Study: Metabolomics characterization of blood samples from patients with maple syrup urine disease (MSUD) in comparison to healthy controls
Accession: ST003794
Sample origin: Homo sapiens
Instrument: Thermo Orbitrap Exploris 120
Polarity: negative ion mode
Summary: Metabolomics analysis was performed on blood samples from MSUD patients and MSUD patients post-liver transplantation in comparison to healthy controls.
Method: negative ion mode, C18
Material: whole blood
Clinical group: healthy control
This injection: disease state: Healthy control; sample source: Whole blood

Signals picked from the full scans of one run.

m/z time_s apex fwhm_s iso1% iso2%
239.0597 143 2.5e5 4 - -
319.2279 143 2.0e5 3 - -
600.4119 143 1.9e5 4 - -
421.3324 143 1.6e5 6 - -
435.2727 143 1.5e5 4 - -
306.1348 143 1.1e5 3 - -
78.9189 143 7.5e5 11 - -
737.4960 143 4.3e5 7 - -
259.9994 143 2.0e5 16 - -
638.3309 143 1.9e5 4 - -
422.2678 143 1.6e5 4 - -
410.3277 143 1.3e5 5 - -
670.3938 143 1.1e5 4 - -
223.0283 143 1.1e5 4 - -
353.3425 143 1.1e5 8 - -
80.0016 143 9.4e4 2 - -
339.2541 143 9.2e4 3 - -
648.3885 143 8.9e4 4 - -
409.3325 143 8.7e4 5 - -
632.3571 143 7.9e4 2 - -
353.2699 143 6.4e4 3 - -
358.2419 143 6.2e5 5 - -
490.2939 143 2.2e5 4 - -
625.5234 143 1.6e5 3 - -
533.4577 143 1.1e5 2 - -
787.4963 143 1.1e5 5 - -
165.0193 143 8.1e4 2 - -
515.3741 143 7.6e4 2 - -
456.1925 143 7.5e4 3 - -
407.3011 143 6.2e4 3 - -
557.3210 144 7.5e5 3 29 -
559.4733 144 7.1e5 2 37 -
636.3499 144 5.4e5 5 33 -
361.2359 144 4.7e5 4 33 -
591.4632 144 4.6e5 12 - -
774.5655 144 4.2e5 2 39 -
611.5078 144 3.0e5 2 53 -
583.4734 144 2.8e5 2 - -
413.2910 144 2.5e5 5 - -
530.3019 144 2.5e5 4 36 -
325.2387 144 2.5e5 4 - -
511.4005 144 2.3e5 4 - -
626.2767 144 2.0e5 2 - -
395.2472 144 1.7e5 3 - -
731.3071 144 1.5e5 2 - -
455.1949 144 1.5e5 2 - -
465.2818 144 1.4e5 4 - -
424.3433 144 1.3e5 3 - -
399.2739 144 1.3e5 3 - -
87.0087 144 1.1e5 14 - -
568.3258 144 1.1e5 2 - -
798.5660 144 9.8e4 2 - -
439.3793 144 9.1e4 3 - -
221.0819 144 8.7e4 2 - -
518.2889 144 8.0e4 3 - -
383.2647 144 7.2e4 2 - -
725.5944 144 7.0e4 1 - -
873.4961 144 6.0e4 2 - -
384.2614 144 6.4e5 3 15 38
947.6107 144 4.0e5 2 41 -
341.2504 144 3.3e5 3 - -
582.3419 144 3.1e5 3 - -
69.8084 144 3.0e5 3 - -
792.5551 144 2.1e5 6 - -
684.4093 144 1.7e5 3 - -
138.5874 144 1.4e5 2 - -
652.3236 144 1.3e5 3 - -
393.2853 144 1.2e5 12 - -
347.2204 144 1.2e5 3 - -
690.3986 144 8.7e4 1 - -
434.2767 144 8.2e4 3 - -
235.9794 144 7.9e4 4 - -
688.3825 144 6.9e4 2 - -
70.0593 144 6.3e4 2 - -
713.4964 144 5.9e4 2 - -
187.0611 144 5.8e4 2 - -
840.5763 144 7.8e5 9 53 15
298.2469 144 2.7e5 3 - -
504.3097 144 2.7e5 4 - -
552.2039 144 2.1e5 2 - -
481.3534 144 1.5e5 2 - -
652.3834 144 1.5e5 3 - -
565.4474 144 1.4e5 6 60 -
724.5288 144 1.3e5 8 - -
827.5636 144 1.2e5 9 - -
622.3728 144 1.1e5 5 - -
112.0152 144 1.1e5 26 - -
730.3083 144 1.0e5 3 - -
372.2578 144 9.4e4 8 - -
634.3725 144 9.0e4 5 - -
363.2573 144 7.8e4 9 - -
381.3374 144 7.4e4 3 - -
113.0703 144 7.1e4 2 - -
203.0866 144 6.4e4 2 - -
389.2828 144 2.5e5 4 - -
328.2316 144 1.9e5 2 - -
491.3740 144 1.7e5 9 - -
513.4163 144 1.1e5 5 - -
666.3621 144 1.1e5 7 - -
921.4981 144 9.9e4 4 - -
